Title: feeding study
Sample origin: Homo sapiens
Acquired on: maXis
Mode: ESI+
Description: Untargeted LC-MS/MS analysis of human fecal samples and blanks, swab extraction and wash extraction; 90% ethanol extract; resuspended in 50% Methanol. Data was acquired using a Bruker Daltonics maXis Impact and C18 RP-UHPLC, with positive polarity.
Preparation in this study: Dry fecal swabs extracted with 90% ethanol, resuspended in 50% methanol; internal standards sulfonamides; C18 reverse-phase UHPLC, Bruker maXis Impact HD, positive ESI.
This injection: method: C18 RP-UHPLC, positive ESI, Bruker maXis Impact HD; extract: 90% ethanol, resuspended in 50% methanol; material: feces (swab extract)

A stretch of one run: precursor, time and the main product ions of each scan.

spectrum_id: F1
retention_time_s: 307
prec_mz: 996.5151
peakList:
  221.119: 192
  210.098: 74
  188.086: 110
  177.096: 567
  175.082: 104
  168.092: 94
  166.076: 104
  155.085: 131
  146.080: 163
  144.064: 120
  134.077: 61
  133.074: 1000
  131.058: 84
  124.070: 224
  117.080: 105
  102.058: 144
  89.052: 486
  87.036: 125

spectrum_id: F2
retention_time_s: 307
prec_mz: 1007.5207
peakList:
  221.119: 147
  199.107: 76
  188.086: 125
  177.096: 547
  175.081: 80
  168.092: 97
  166.076: 201
  155.085: 115
  146.081: 158
  144.064: 125
  134.077: 66
  133.074: 1000
  131.059: 99
  124.069: 220
  117.080: 90
  102.058: 171
  89.052: 486
  87.036: 130

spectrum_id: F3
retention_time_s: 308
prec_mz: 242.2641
peakList:
  242.264: 857
  187.210: 40
  186.206: 371
  184.191: 198
  143.150: 92
  142.147: 1000
  130.148: 90
  128.133: 40
  100.104: 247

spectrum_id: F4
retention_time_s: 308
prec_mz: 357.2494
peakList:
  357.249: 876
  261.163: 951
  247.149: 1000
  215.162: 428
  211.132: 453
  201.148: 439
  187.134: 519
  161.120: 865
  159.103: 433
  149.120: 485
  147.105: 928
  145.089: 713
  135.106: 591
  133.090: 908
  121.092: 511
  119.075: 836
  109.092: 551
  95.078: 622

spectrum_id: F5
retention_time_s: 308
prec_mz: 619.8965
peakList:
  221.120: 97
  177.098: 438
  175.081: 47
  168.093: 67
  166.076: 68
  155.086: 97
  146.081: 192
  144.065: 106
  134.079: 69
  133.075: 1000
  131.059: 61
  124.070: 434
  117.081: 59
  102.059: 419
  89.052: 739
  87.037: 168
  80.048: 180
  73.022: 239

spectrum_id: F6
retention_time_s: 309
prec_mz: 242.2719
peakList:
  242.272: 767
  187.216: 41
  186.212: 355
  185.200: 24
  184.197: 188
  143.155: 88
  142.152: 1000
  130.152: 100
  128.137: 36
  100.107: 286

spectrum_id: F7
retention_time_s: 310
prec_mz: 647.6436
peakList:
  221.126: 100
  188.094: 87
  177.103: 512
  175.087: 53
  168.098: 59
  166.081: 127
  155.091: 92
  146.086: 201
  144.070: 147
  134.083: 58
  133.079: 1000
  131.063: 64
  124.074: 380
  102.062: 377
  89.055: 698
  87.039: 155
  80.050: 156
  73.025: 169

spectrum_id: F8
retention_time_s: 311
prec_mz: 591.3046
peakList:
  591.300: 172
  466.223: 114
  344.163: 312
  343.157: 987
  303.163: 263
  301.147: 123
  180.097: 537
  177.108: 376
  166.084: 108
  146.090: 172
  144.073: 130
  133.082: 1000
  124.076: 436
  102.065: 385
  89.057: 710
  87.042: 205
  80.052: 189
  73.026: 255

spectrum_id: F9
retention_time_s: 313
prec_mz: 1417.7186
peakList:
  866.530: 26
  865.526: 51
  848.519: 27
  847.516: 47
  785.571: 22
  768.566: 35
  767.561: 63
  750.554: 22
  749.552: 41
  473.244: 26
  376.283: 54
  375.279: 223
  359.276: 32
  358.273: 263
  357.270: 1000
  339.259: 46

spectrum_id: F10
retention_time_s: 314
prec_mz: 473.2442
peakList:
  359.276: 46
  358.273: 316
  357.270: 1000
  275.193: 78
  247.163: 74
  221.148: 65
  215.173: 71
  207.132: 47
  201.158: 49
  195.133: 82
  193.118: 47
  189.158: 51
  175.142: 87
  163.143: 49
  161.128: 102
  149.129: 110
  147.112: 58
  135.113: 74

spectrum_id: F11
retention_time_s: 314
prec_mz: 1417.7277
peakList:
  866.534: 29
  865.531: 52
  848.524: 23
  847.521: 46
  785.576: 25
  768.570: 40
  767.565: 77
  749.555: 39
  473.247: 26
  376.285: 60
  375.282: 239
  359.279: 35
  358.275: 262
  357.272: 1000
  339.262: 50

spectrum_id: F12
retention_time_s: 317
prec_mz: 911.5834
peakList:
  421.327: 57
  404.320: 211
  403.318: 721
  386.312: 350
  385.307: 1000
  367.299: 144
  358.283: 57
  357.276: 261
  349.286: 107
  323.271: 55
  177.112: 130
  166.087: 60
  146.093: 67
  133.085: 264
  129.089: 66
  124.079: 99
  102.066: 92
  89.059: 142
